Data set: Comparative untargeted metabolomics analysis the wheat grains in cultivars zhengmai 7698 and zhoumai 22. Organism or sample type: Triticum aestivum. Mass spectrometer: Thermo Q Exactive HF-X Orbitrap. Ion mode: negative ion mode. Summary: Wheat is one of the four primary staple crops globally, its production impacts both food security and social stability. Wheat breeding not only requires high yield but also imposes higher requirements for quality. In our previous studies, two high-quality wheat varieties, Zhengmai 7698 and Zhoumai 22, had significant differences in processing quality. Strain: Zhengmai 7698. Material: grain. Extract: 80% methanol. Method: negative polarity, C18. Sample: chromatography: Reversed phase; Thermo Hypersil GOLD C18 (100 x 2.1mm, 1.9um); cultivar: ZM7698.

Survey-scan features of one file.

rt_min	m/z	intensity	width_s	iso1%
9.65	353.3425	1.5e6	5	-
9.65	540.5534	1.3e6	2	-
9.65	976.5854	1.2e6	12	-
9.65	493.3716	1.1e6	5	-
9.66	121.0283	6.5e6	6	-
9.66	417.3377	2.1e6	5	34
9.66	327.2905	1.8e6	5	-
9.66	445.4052	1.8e6	5	32
9.66	449.3112	1.5e6	5	-
9.67	471.3118	3.6e6	6	36
9.67	1039.5792	2.2e6	5	56
9.67	299.2591	1.4e6	4	-
9.67	365.2462	1.2e6	4	-
9.69	345.2047	1.8e6	5	-
9.70	407.1876	1.1e6	9	-
9.71	297.2435	5.5e6	6	18
9.73	1121.5855	2.7e6	11	-
9.73	1007.5924	1.2e6	20	-
9.74	510.8816	2.2e6	22	-
9.76	707.2645	3.1e6	5	33
9.76	1122.5887	1.7e6	11	-
9.77	597.3051	4.3e6	5	29
9.77	447.2519	3.2e6	6	27
9.77	775.2520	2.7e6	5	25
9.77	843.2394	1.6e6	5	40
9.77	646.8570	1.5e6	22	-
9.79	457.1797	1.2e6	5	-
9.79	525.1670	1.2e6	6	-
9.80	321.2046	4.5e6	6	19
9.80	370.2963	2.0e6	5	20
9.80	770.3100	1.5e6	8	-
9.81	634.3341	4.6e6	8	30
9.81	702.3217	2.5e6	8	-
9.81	555.5190	1.8e6	8	-
9.81	838.2965	1.0e6	8	-
9.82	115.9195	4.7e6	3	-
9.82	353.2484	2.3e6	5	30
9.82	442.8942	2.1e6	23	-
9.83	582.8810	5.5e6	22	-
9.83	446.3769	4.7e6	9	32
9.83	600.5212	3.7e6	8	37
9.83	301.2173	3.1e6	5	25
9.83	352.2858	1.1e6	6	-
9.83	299.2228	1.1e6	5	-
9.84	445.4053	6.9e6	6	31
9.84	471.3118	6.3e6	5	31
9.84	554.5160	4.9e6	8	-
9.84	677.3759	3.3e6	5	41
9.84	109.5126	3.0e6	6	-
9.84	942.6140	2.5e6	5	19
9.84	457.2962	2.4e6	6	-
9.84	367.2637	2.4e6	5	34
9.84	299.2590	2.1e6	5	-
9.84	583.4944	2.0e6	4	37
9.84	109.5150	1.8e6	6	-
9.84	109.6241	1.7e6	6	-
9.84	975.5821	1.7e6	18	-
9.84	427.3218	1.6e6	5	-
9.84	104.4008	1.5e6	6	-
9.84	109.6265	1.0e6	5	-
9.85	754.5034	6.8e6	6	52
9.85	271.2279	3.1e6	7	19
9.85	483.2152	3.0e6	8	28
9.85	659.3652	2.6e6	5	42
9.85	227.2013	2.3e6	8	-
9.85	225.0074	1.8e6	6	-
9.85	461.3637	1.5e6	5	-
9.85	397.3113	1.5e6	5	-
9.85	788.5457	1.4e6	8	-
9.85	1347.9073	1.2e6	5	67
9.85	269.2486	1.1e6	6	-
9.86	313.2749	7.6e6	6	20
9.86	281.2485	5.6e6	7	-
9.86	459.3120	4.7e6	5	-
9.86	768.5544	4.2e6	9	42
9.86	299.0261	2.3e6	6	-
9.86	459.3481	1.7e6	6	40
9.86	427.3581	1.2e6	6	-
9.86	884.6087	1.2e6	9	-
9.86	989.6217	1.1e6	7	-
9.86	429.3378	1.1e6	5	-
9.86	738.5082	1.1e6	8	-
9.86	1355.8374	1.0e6	3	71
9.87	381.3373	3.4e6	7	28
9.87	326.2697	3.0e6	7	-
9.87	589.4264	2.6e6	8	43
9.87	1004.6219	1.8e6	4	52
9.87	373.0451	1.4e6	5	-
9.87	491.4102	1.4e6	8	34
9.87	1423.8868	1.3e6	5	86
9.87	483.0677	1.2e6	2	-
9.87	854.8310	1.2e6	21	-
9.87	717.4749	1.1e6	13	-
9.88	650.8686	4.3e6	22	19
9.88	767.5436	4.0e6	10	-
9.88	802.5612	3.3e6	10	50
9.88	152.9948	2.8e6	6	-
9.88	293.1795	2.8e6	11	-
9.88	477.2241	1.9e6	5	-
9.88	353.3059	1.4e6	15	-
9.88	998.7229	1.2e6	11	77
9.88	316.9388	1.2e6	4	-
9.88	727.4158	1.2e6	5	-
9.88	367.2853	1.1e6	6	-
9.89	509.2885	7.1e6	6	26
9.89	514.8933	6.1e6	22	10
9.89	387.2906	5.5e6	5	27
9.89	417.3378	3.6e6	8	31
9.89	411.3267	3.5e6	5	24
9.89	619.2482	3.3e6	6	29
9.89	283.2642	2.6e6	8	-
9.89	928.8358	2.3e6	21	28
9.89	590.9023	2.0e6	18	-
9.89	725.8769	1.8e6	22	-
9.89	493.3722	1.8e6	15	-
9.89	755.2236	1.5e6	6	-
9.89	1264.8353	1.1e6	6	93
9.89	755.8581	1.1e6	9	-
9.90	657.8889	2.5e6	21	44
9.90	687.2356	2.5e6	7	31
9.90	343.2654	2.4e6	4	-
9.90	471.3848	2.2e6	8	33
9.90	996.8224	1.3e6	16	-
9.90	303.2332	1.3e6	8	-
9.90	609.5581	1.2e6	16	-
9.91	401.2908	3.1e6	5	29
9.91	239.2378	1.1e6	4	-
9.92	297.0470	2.1e6	6	-
9.92	494.9112	1.5e6	21	-
9.92	224.0270	1.4e6	12	-
9.92	329.2698	1.2e6	5	-
9.92	698.8730	1.0e6	21	-
9.93	792.8609	7.8e6	21	17
9.93	149.0086	5.0e6	9	-
9.93	443.3169	4.6e6	6	31
9.93	860.8480	4.4e6	19	15
9.93	589.9014	3.5e6	21	-
9.93	313.0787	3.2e6	7	22
9.93	786.8433	1.8e6	21	-
9.93	598.5054	1.5e6	10	39
9.93	630.8863	1.5e6	21	-
9.93	690.8798	1.4e6	12	-
9.93	714.8445	1.1e6	23	-
9.93	435.2519	1.0e6	5	-
9.94	115.9195	7.4e6	9	-
9.94	389.3427	4.8e6	8	-
9.94	718.8562	3.0e6	22	-
9.94	409.3325	2.0e6	5	22
9.94	318.9520	1.6e6	23	-
9.94	758.8674	1.4e6	12	-
9.94	166.0396	1.0e6	8	-
9.95	309.2049	5.0e6	4	16
9.95	362.9409	2.0e6	22	-
9.95	578.8691	2.0e6	22	-
9.95	287.2230	1.1e6	3	-
9.95	309.1741	1.1e6	13	-
9.96	121.0284	6.7e6	33	-
9.96	354.3013	4.9e6	5	24
9.96	265.1479	4.8e6	12	15
9.96	411.3484	2.9e6	5	30
9.96	465.3407	2.7e6	14	33
9.96	426.9234	1.5e6	22	-
9.96	562.8988	1.4e6	21	-
9.96	826.8545	1.0e6	12	-
9.97	323.2589	1.4e6	5	-
9.97	390.3461	1.3e6	8	-
9.97	581.3002	1.1e6	7	-
9.97	543.4394	1.1e6	3	-
9.98	891.1213	3.0e6	3	-
9.98	701.4850	2.1e6	9	-
9.98	475.3640	1.6e6	4	-
9.98	793.5480	1.4e6	19	-
9.98	609.5108	1.3e6	3	48
9.98	745.5040	1.1e6	13	-
9.98	458.2999	1.0e6	6	-
9.98	460.3155	1.0e6	12	-
9.99	755.1457	6.7e6	10	28
9.99	823.1334	5.2e6	10	34
9.99	552.5000	4.8e6	13	49
9.99	429.3009	4.3e6	5	28
9.99	419.3530	3.4e6	5	34
9.99	859.5375	2.1e6	3	36
9.99	681.1406	1.2e6	4	-
9.99	749.1276	1.1e6	4	-
9.99	555.3900	1.1e6	9	-
9.99	536.5241	1.1e6	9	-
9.99	989.3798	3.2e6	8	46
9.99	1057.3677	2.8e6	8	41
9.99	613.1533	2.0e6	9	-
9.99	545.1662	1.9e6	9	38
9.99	469.2509	1.2e6	6	-
9.99	1219.8454	1.2e6	5	90
9.99	425.2709	1.2e6	4	-
9.99	1125.3547	1.1e6	8	-
10.00	712.4932	4.1e6	13	43
10.00	325.2749	4.0e6	8	22
10.00	1050.8561	3.8e6	4	76
10.00	283.2279	2.6e6	15	24
10.00	734.4778	2.6e6	10	45
10.00	1060.7960	2.2e6	6	-
10.00	221.6238	1.5e6	3	-
10.00	1291.6014	1.3e6	6	79
10.01	853.4054	7.5e6	6	46
10.01	559.4733	6.5e6	3	46
10.01	1033.7934	6.1e6	5	64
10.01	921.3931	4.6e6	7	55
10.01	379.1584	4.0e6	5	26
10.01	1253.8855	3.6e6	3	74
10.01	1155.6269	3.5e6	6	52
10.01	1061.7957	2.7e6	6	66
10.01	814.6417	2.6e6	5	53
10.01	535.5212	2.4e6	10	-
10.01	1389.8596	2.1e6	4	74
10.01	711.4138	2.1e6	5	56
10.01	1223.6148	2.1e6	6	84
10.01	553.2702	2.0e6	6	27
10.01	601.3963	2.0e6	8	38
10.01	789.5292	1.7e6	2	-
10.01	591.4088	1.7e6	5	-
10.01	393.2131	1.5e6	9	38
10.01	669.3290	1.5e6	5	59
10.01	278.7769	1.4e6	3	-
10.01	473.4365	1.2e6	7	-
10.01	779.4013	1.2e6	6	-
10.01	806.5926	1.2e6	2	-
10.01	278.9921	1.1e6	3	-
10.01	339.1887	1.0e6	6	-
10.01	391.2470	1.0e6	5	-
10.02	1019.6527	8.1e6	5	71
10.02	815.7621	8.0e6	6	65
10.02	883.6780	6.4e6	4	60
10.02	1087.6400	5.4e6	5	60
10.02	571.4978	5.3e6	4	33
10.02	299.2588	4.0e6	5	17
10.02	686.5217	3.5e6	6	49
10.02	497.3640	3.5e6	4	36
10.02	643.4263	3.2e6	5	48
10.02	1321.8729	3.0e6	4	80
10.02	1185.8991	2.1e6	3	75
10.02	529.3747	1.3e6	5	-
10.02	365.3055	1.3e6	5	-
10.02	381.3742	1.2e6	22	-
10.02	1457.8489	1.1e6	5	64
10.02	732.5267	1.0e6	10	57
10.03	337.1920	3.2e6	6	-
10.03	280.1526	1.0e6	3	-
10.04	279.3129	2.0e6	3	-
10.04	367.3219	1.9e6	6	24
10.04	410.1945	1.6e6	8	-
10.04	473.1664	1.4e6	6	-
10.04	405.1790	1.3e6	6	-
10.04	847.3881	1.0e6	6	-
10.05	541.1540	1.2e6	8	-
10.05	293.2124	1.2e6	8	-
10.06	477.1782	2.9e6	9	-
10.08	313.2751	2.7e6	5	21
10.08	1007.5898	2.2e6	4	73
10.09	425.2580	3.5e6	7	23
10.10	554.3466	3.1e6	6	28
10.10	494.3257	1.7e6	6	27
10.10	959.1082	1.5e6	5	35
10.13	592.3629	2.3e6	6	29
10.13	433.3325	1.9e6	5	29
10.14	665.2928	1.7e6	7	34
10.15	485.3483	2.0e6	7	30
10.17	362.9410	1.6e6	17	-
10.17	402.3014	1.1e6	5	-
10.18	435.2519	6.4e6	6	22
10.18	368.3169	2.6e6	5	25
10.18	267.2330	2.1e6	9	19
10.18	335.2207	1.6e6	7	17
10.18	690.8800	1.6e6	14	-
10.18	630.8865	1.3e6	16	-
10.19	469.2841	1.6e6	6	37
10.19	454.9274	1.4e6	17	-
10.19	522.9148	1.3e6	18	-
10.20	935.5747	1.3e6	8	64
10.20	503.2398	1.3e6	7	-
10.21	514.8935	5.0e6	15	10
10.21	582.8813	4.1e6	15	-
10.21	374.9067	2.9e6	17	-
10.21	650.8689	2.8e6	15	25
10.21	442.8942	2.5e6	17	-
10.21	981.5803	2.5e6	9	66
10.21	146.9966	1.7e6	18	-
10.21	415.2857	1.1e6	5	-
10.22	510.8817	2.8e6	16	-
10.22	718.8564	2.1e6	15	30
10.22	562.8990	1.6e6	15	-
10.22	294.9533	1.2e6	17	-
10.22	391.2834	1.2e6	5	-
10.23	928.8362	3.0e6	14	18
10.23	578.8693	2.7e6	15	10
10.23	369.3006	2.2e6	5	25
10.23	646.8572	1.8e6	15	-
10.23	341.3062	1.8e6	8	27
10.23	1064.8104	1.4e6	13	-
10.23	786.8437	1.4e6	14	34
10.23	714.8448	1.3e6	15	-
10.23	577.3752	1.1e6	5	30
10.24	378.9186	6.8e6	17	-
10.24	310.9311	5.4e6	18	8
10.24	327.2906	3.6e6	5	22
10.24	996.8231	2.0e6	14	21
10.24	793.8645	1.3e6	15	35
10.25	395.2782	1.3e6	5	-
10.25	439.3219	1.2e6	5	35
10.26	426.9235	1.4e6	17	-
10.26	494.9112	1.4e6	17	-
10.26	313.2388	1.3e6	5	-
10.27	792.8610	8.0e6	15	-
10.27	860.8483	4.7e6	14	-
10.27	446.9061	4.7e6	16	-
10.27	577.2765	4.4e6	7	28
10.27	325.2749	3.4e6	5	21
10.27	645.2640	1.5e6	7	30
10.27	713.2520	1.3e6	7	30
10.28	453.9265	3.4e6	17	-
10.28	369.3374	2.7e6	9	28
10.28	826.8550	1.3e6	13	23
10.29	397.3323	3.5e6	5	25
10.29	758.8673	1.7e6	12	-
10.29	465.3201	1.1e6	6	-
10.29	894.8423	1.1e6	12	-
10.29	698.8738	1.0e6	15	-
10.30	831.5040	2.2e6	12	-
10.32	567.3517	4.5e6	5	55
10.32	918.4707	2.3e6	5	42
10.32	986.4580	1.4e6	4	48
10.33	850.4833	2.7e6	6	47
10.33	473.3273	2.2e6	8	35
10.33	635.3393	1.4e6	5	41
10.34	367.2465	3.2e6	5	19
10.34	343.2854	2.7e6	5	20
10.35	443.3167	2.5e6	6	36
10.35	355.3220	2.3e6	5	24
10.35	800.1361	1.4e6	11	-
10.35	551.3356	1.2e6	6	-
10.37	415.3583	1.6e6	6	30
10.37	711.5057	1.5e6	8	-
10.38	423.2520	1.9e6	8	-
10.38	1219.6012	1.3e6	6	-
10.38	369.2132	1.2e6	8	-
10.38	624.5578	1.1e6	9	52
10.38	529.1886	1.1e6	7	-
10.39	805.4056	6.6e6	6	42
10.39	879.6656	5.7e6	4	53
10.39	873.3929	4.7e6	7	-
10.39	661.4691	3.9e6	5	42
10.39	355.1583	3.9e6	6	25
10.39	1157.8871	2.4e6	4	60
10.39	1225.8736	2.2e6	4	82
10.39	1151.6145	2.1e6	6	50
10.39	1293.8609	1.8e6	4	56
10.39	595.4258	1.7e6	5	42
10.39	765.5163	1.5e6	10	-
10.39	413.3426	1.5e6	5	30
10.39	637.5055	1.3e6	8	42
10.39	517.1537	1.1e6	8	-
10.40	457.3325	6.3e6	5	26
10.40	947.6530	5.6e6	5	52
10.40	301.2384	5.0e6	5	22
10.40	1015.6399	3.7e6	5	58
10.40	811.6782	3.2e6	4	64
10.40	313.1918	2.3e6	6	16
10.40	453.1786	2.1e6	8	21
10.40	683.4746	1.7e6	6	41
10.40	511.4735	1.2e6	4	-
10.40	1361.8477	1.1e6	5	64
10.40	1089.8992	1.1e6	4	76
10.40	449.1666	1.0e6	6	-
10.41	687.6306	2.5e6	5	60
10.41	663.4140	1.4e6	6	47
10.42	385.1909	5.5e6	8	21
10.42	745.5033	5.2e6	21	46
10.42	528.1862	4.9e6	8	-
10.42	579.3306	4.3e6	6	32
10.42	1083.6273	2.6e6	5	60
10.42	756.5993	2.3e6	6	51
10.42	1009.3674	2.2e6	8	59
10.42	874.3973	1.8e6	7	36
10.42	439.3217	1.5e6	5	39
10.42	521.1659	1.5e6	9	31
10.42	381.3375	1.5e6	9	30
10.43	941.3802	3.0e6	8	45
10.43	681.4596	1.0e6	8	47
10.43	391.2851	1.5e6	5	27
10.44	663.1576	8.1e6	10	29
10.44	353.3062	2.1e6	5	22
10.44	589.1538	1.7e6	9	28
10.44	1077.3555	1.1e6	9	43
10.45	731.1453	5.8e6	10	26
10.45	799.1330	5.1e6	11	-
10.45	341.3062	2.1e6	6	29
10.45	935.1075	1.7e6	5	31
10.45	479.3744	1.2e6	12	-
10.46	806.4960	5.5e6	12	45
10.46	867.1203	2.7e6	11	26
10.46	942.4708	1.1e6	9	70
10.47	121.0284	5.9e6	31	-
